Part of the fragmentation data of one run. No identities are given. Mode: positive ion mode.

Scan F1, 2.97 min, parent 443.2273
113.083 8
114.098 11
123.157 8
136.080 7
138.056 13
153.019 8
154.084 11
169.100 14
177.061 8
196.073 8
196.212 8
202.044 8
207.077 12
208.083 11
211.016 8
215.134 19
217.114 9
225.091 32
235.094 7
235.120 8
251.141 8
260.126 8
262.026 7
285.116 18
293.104 7
328.121 7
342.949 17
349.124 9
353.153 9
384.175 14
394.192 9
397.205 13
419.073 10
419.125 9
421.159 9
443.228 100

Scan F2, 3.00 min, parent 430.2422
102.085 14
103.046 14
114.063 14
123.118 39
129.071 15
131.085 14
145.069 18
159.067 21
163.071 13
173.103 15
187.060 14
188.070 14
189.077 17
195.111 18
195.974 16
216.032 13
216.124 87
225.076 13
225.176 15
240.190 14
253.155 16
267.098 18
268.095 14
289.094 17
290.180 14
366.140 16
383.130 13
390.145 16
398.154 14
405.104 19
411.256 17
428.159 16
428.197 16
428.229 27
428.280 16
430.241 100

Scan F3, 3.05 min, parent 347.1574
89.061 16
95.048 9
104.052 13
120.082 8
134.107 10
135.080 8
153.015 14
158.090 9
160.026 9
164.067 8
196.076 12
200.125 10
200.986 10
201.055 10
202.072 8
203.079 10
204.060 29
207.107 10
238.022 9
249.114 12
254.097 9
269.187 8
281.089 11
291.174 9
310.661 10
313.108 9
318.211 11
326.035 11
328.166 10
330.265 12
331.122 9
336.070 11
337.164 15
345.110 11
345.190 22
347.158 100

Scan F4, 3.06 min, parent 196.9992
111.986 8
129.994 15
131.085 7
131.973 9
132.955 24
137.057 11
139.127 11
149.013 9
154.023 8
155.974 32
156.997 9
168.980 13
170.013 9
173.983 100
174.987 16
175.993 7
177.056 6
179.093 13
180.094 9

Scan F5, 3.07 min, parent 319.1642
76.034 10
96.079 10
106.049 11
109.077 13
111.074 10
138.075 10
155.097 10
156.025 12
184.119 12
185.028 11
188.074 16
190.033 11
199.120 13
202.124 17
213.070 11
218.119 14
224.117 12
231.112 15
237.855 10
240.085 12
245.967 13
246.128 28
253.201 11
256.105 10
256.129 12
257.163 30
272.142 10
273.072 10
274.138 15
281.142 10
301.121 11
301.160 33
308.050 10
317.132 10
317.155 10
319.169 100

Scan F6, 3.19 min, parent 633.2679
109.062 9
133.066 19
164.040 7
175.121 9
179.072 19
187.074 11
195.080 13
200.088 14
203.085 8
240.109 12
259.087 8
263.106 15
264.110 8
281.116 100
282.117 20
299.128 35
311.098 8
317.138 25
318.142 11
340.121 7
357.126 7
366.142 9
374.792 8
383.156 8
401.671 9
436.134 10
439.269 8
441.126 8
460.245 9
461.138 10
493.169 8
501.306 8
615.276 10
629.507 8
631.275 11
633.268 13

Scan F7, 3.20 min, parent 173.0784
121.008 10
128.961 11
131.938 11
133.926 6
137.099 13
146.973 11
149.104 15
150.003 6
155.969 33
157.118 6
161.010 14
173.076 100

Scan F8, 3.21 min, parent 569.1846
107.047 38
153.048 17
156.951 16
166.052 15
187.045 15
247.061 32
271.061 23
287.058 16
344.089 14
353.103 24
354.108 17
355.239 15
366.988 15
377.099 19
383.114 17
389.106 17
401.126 36
411.175 14
413.127 21
431.130 22
437.134 23
449.119 25
455.133 20
461.134 25
467.132 24
468.139 15
485.139 29
515.150 38
516.165 24
533.165 100
544.994 25
551.175 48
553.300 19
567.321 17
567.378 20
569.189 42

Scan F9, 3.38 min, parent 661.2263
86.097 17
115.960 9
116.056 11
149.062 10
213.069 13
219.078 11
221.088 13
225.101 14
226.093 13
233.074 10
249.093 29
255.104 14
263.063 10
267.105 46
277.079 36
285.109 15
289.069 17
295.096 100
296.098 19
303.138 10
313.107 68
314.110 16
331.111 18
339.157 10
352.131 10
370.664 11
394.121 10
425.031 10
437.190 14
450.168 10
489.165 12
547.595 11
570.772 20
600.361 10
645.317 10
659.297 14

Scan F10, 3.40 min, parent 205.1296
84.955 5
107.059 7
119.048 4
143.036 4
146.061 8
148.091 6
151.072 3
173.027 4
178.119 7
179.125 3
180.045 11
180.998 4
185.074 3
194.040 14
203.045 12
205.129 100

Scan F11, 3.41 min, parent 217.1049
74.969 10
122.049 9
132.954 5
146.140 7
153.053 9
155.973 7
156.130 6
159.109 11
169.949 10
170.097 7
173.977 11
174.966 8
176.066 10
186.092 9
189.097 12
192.969 8
193.787 7
199.131 7
201.112 6
201.166 9
209.030 7
209.976 7
213.087 4
214.131 10
217.105 100

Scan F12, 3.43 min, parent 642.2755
117.076 9
128.053 8
129.066 9
136.075 100
137.077 16
188.070 46
191.078 7
205.074 10
205.101 23
214.082 9
225.102 7
243.081 9
284.154 8
291.129 17
306.145 54
307.145 9
319.123 13
337.138 33
384.162 10
393.187 7
420.176 24
438.182 44
439.187 20
490.656 7
519.179 7
539.226 7
557.214 7
570.278 8
606.263 12
609.239 10
624.262 29
625.262 17
626.228 8
628.286 8
639.254 12
642.283 18

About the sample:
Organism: Mus musculus
Instrument: maXis
Health: autism spectrum disorder model
Title: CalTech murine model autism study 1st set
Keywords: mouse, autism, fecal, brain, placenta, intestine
